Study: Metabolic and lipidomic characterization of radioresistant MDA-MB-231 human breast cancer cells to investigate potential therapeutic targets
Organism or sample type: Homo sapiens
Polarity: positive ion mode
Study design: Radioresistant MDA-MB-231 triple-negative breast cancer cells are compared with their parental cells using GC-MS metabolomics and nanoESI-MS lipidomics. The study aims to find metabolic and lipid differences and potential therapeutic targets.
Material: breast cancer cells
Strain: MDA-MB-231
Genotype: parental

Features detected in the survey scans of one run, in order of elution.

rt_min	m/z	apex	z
0.83	577.8	2.3e4	-
0.83	822.6	2.1e4	-
0.83	1153.7	2.1e4	-
0.83	772.7	1.6e4	-
0.83	612.5	2.3e4	-
0.83	746.2	2.3e4	-
0.83	1170.6	2.3e4	-
0.83	627.3	1.9e4	-
0.83	1056.5	1.9e4	-
0.83	1088.7	1.8e4	-
0.83	639.3	1.8e4	-
0.83	816.7	2.8e4	-
0.83	578.1	2.7e4	-
0.83	744.5	1.7e4	-
0.83	686.9	1.6e4	-
0.83	762.5	3.0e4	-
0.83	1014.2	2.6e4	-
0.83	703.6	2.3e4	-
0.83	591.3	2.1e4	-
0.83	707.4	2.0e4	-
0.83	1044.6	1.7e4	-
0.83	669.2	1.6e4	-
0.83	626.9	2.1e4	1
0.83	943.9	2.1e4	-
0.83	943.6	2.0e4	-
0.84	532.2	3.2e4	1
0.84	748.6	2.0e4	-
0.84	685.1	1.9e4	-
0.84	1033.3	1.8e4	-
0.84	640.0	1.6e4	-
0.84	1038.4	1.6e4	-
0.84	799.8	2.6e4	-
0.84	608.8	2.6e4	-
0.84	564.0	2.5e4	-
0.84	508.5	2.2e4	-
0.84	1044.2	2.2e4	-
0.84	799.3	2.2e4	-
0.84	985.4	2.1e4	-
0.84	754.6	1.6e4	-
0.84	790.4	2.5e4	-
0.84	816.1	2.5e4	-
0.84	822.5	2.4e4	-
0.84	808.2	1.8e4	-
0.84	768.4	2.4e4	-
0.84	734.1	2.3e4	1
0.84	770.5	1.7e4	-
0.84	687.7	1.7e4	-
0.84	611.1	3.2e4	-
0.84	800.0	2.9e4	-
0.84	762.6	2.9e4	1
0.84	593.2	2.5e4	-
0.84	833.0	2.4e4	-
0.84	706.5	2.3e4	-
0.84	810.0	2.1e4	-
0.84	986.3	1.9e4	1
0.84	612.9	1.9e4	-
0.84	921.6	1.7e4	-
0.84	1071.7	1.6e4	-
0.84	1072.1	1.6e4	-
0.84	684.7	1.6e4	-
0.85	592.8	3.2e4	-
0.85	1036.3	2.4e4	1
0.85	624.8	2.4e4	-
0.85	610.2	2.3e4	-
0.85	824.6	2.0e4	-
0.85	795.6	1.8e4	-
0.85	624.9	2.3e4	-
0.85	575.9	2.2e4	-
0.85	748.5	2.0e4	-
0.85	735.5	2.0e4	-
0.85	838.5	1.7e4	-
0.85	1034.8	2.0e4	-
0.85	798.7	2.6e4	-
0.85	846.5	2.2e4	1
0.85	719.7	2.1e4	-
0.85	687.4	1.9e4	-
0.85	504.6	1.8e4	-
0.85	1034.1	1.7e4	-
0.85	1168.9	1.6e4	-
0.86	793.8	2.9e4	1
0.86	719.9	2.6e4	-
0.86	811.5	2.4e4	-
0.86	1038.7	2.1e4	-
0.86	834.7	2.1e4	1
0.86	586.2	1.9e4	-
0.86	537.3	1.8e4	-
0.86	676.0	1.7e4	-
0.86	600.7	1.7e4	-
0.86	750.4	1.6e4	-
0.86	676.1	1.6e4	-
0.86	721.9	1.6e4	-
0.86	642.0	1.6e4	1
0.86	945.1	1.6e4	-
0.86	703.5	2.1e4	-
0.86	1040.9	1.8e4	-
0.86	1100.5	1.8e4	-
0.86	1055.4	1.6e4	-
0.86	608.8	2.7e4	-
0.86	704.5	2.5e4	-
0.86	719.9	2.3e4	-
0.86	718.8	1.8e4	-
0.86	1034.0	1.6e4	-
0.86	684.1	2.4e4	-
0.86	579.2	2.4e4	-
0.86	1168.4	2.3e4	-
0.86	944.0	2.2e4	-
0.86	706.4	2.0e4	-
0.86	584.5	1.7e4	-
0.86	808.5	2.7e4	-
0.86	579.9	2.2e4	-
0.86	834.4	2.1e4	-
0.86	1044.2	1.9e4	-
0.86	593.3	1.9e4	-
0.86	1008.6	1.7e4	-
0.86	641.6	1.6e4	-
0.87	1033.5	2.2e4	-
0.87	836.3	1.6e4	-
0.87	775.0	2.3e4	-
0.87	577.6	2.1e4	-
0.87	985.5	2.1e4	-
0.87	762.2	2.9e4	1
0.87	744.5	2.2e4	-
0.87	1014.7	1.8e4	-
0.87	776.5	1.8e4	-
0.87	522.7	1.7e4	-
0.87	613.2	1.7e4	-
0.87	632.7	1.6e4	-
0.87	817.1	2.9e4	-
0.87	1036.2	2.5e4	1
0.87	810.8	2.2e4	-
0.87	537.1	2.1e4	-
0.87	835.5	1.8e4	-
0.87	825.0	1.7e4	-
0.87	1070.1	1.7e4	-
0.87	586.2	1.6e4	-
0.87	782.5	2.8e4	-
0.87	703.5	2.5e4	-
0.87	772.5	1.9e4	-
0.87	537.3	1.9e4	-
0.87	627.7	1.8e4	-
0.87	1039.2	1.7e4	-
0.88	820.6	2.9e4	-
0.88	1008.8	2.6e4	-
0.88	985.5	2.5e4	-
0.88	744.5	1.9e4	-
0.88	775.6	1.8e4	-
0.88	704.9	1.8e4	-
0.88	718.1	1.7e4	-
0.88	576.9	3.0e4	-
0.88	720.8	2.9e4	-
0.88	747.5	2.9e4	-
0.88	532.4	2.7e4	-
0.88	799.3	2.2e4	-
0.88	1033.1	2.2e4	-
0.88	797.4	2.1e4	-
0.88	611.8	1.8e4	-
0.88	1056.1	1.6e4	-
0.88	768.5	2.7e4	-
0.88	1168.6	2.1e4	1
0.88	1058.0	2.0e4	-
0.88	685.2	1.8e4	-
0.88	791.5	1.7e4	-
0.88	609.6	1.7e4	-
0.88	576.5	2.4e4	-
0.88	612.1	2.3e4	-
0.88	564.1	2.1e4	-
0.88	703.1	2.0e4	-
0.88	601.0	1.9e4	-
0.88	812.1	1.8e4	-
0.88	784.1	1.7e4	-
0.88	599.2	1.7e4	-
0.88	1015.6	1.6e4	-
0.88	833.9	1.6e4	-
0.88	821.2	2.7e4	-
0.88	805.1	2.4e4	-
0.88	792.5	2.2e4	-
0.88	823.5	2.1e4	-
0.88	1041.6	1.8e4	-
0.88	576.0	1.7e4	-
0.88	480.7	1.6e4	-
0.89	797.5	2.5e4	-
0.89	627.0	2.2e4	-
0.89	733.9	2.0e4	-
0.89	1030.1	1.7e4	-
0.89	825.8	1.6e4	-
0.89	1035.2	2.4e4	-
0.89	985.0	2.1e4	-
0.89	1027.4	1.6e4	-
0.89	720.0	3.0e4	-
0.89	759.7	2.9e4	-
0.89	796.6	2.6e4	-
0.89	617.0	1.8e4	-
0.89	810.2	1.8e4	-
0.89	764.2	1.6e4	-
0.89	782.7	3.4e4	-
0.89	1010.0	3.2e4	-
0.89	768.5	2.5e4	-
0.89	578.1	2.4e4	-
0.89	810.7	2.4e4	-
0.89	707.6	2.1e4	-
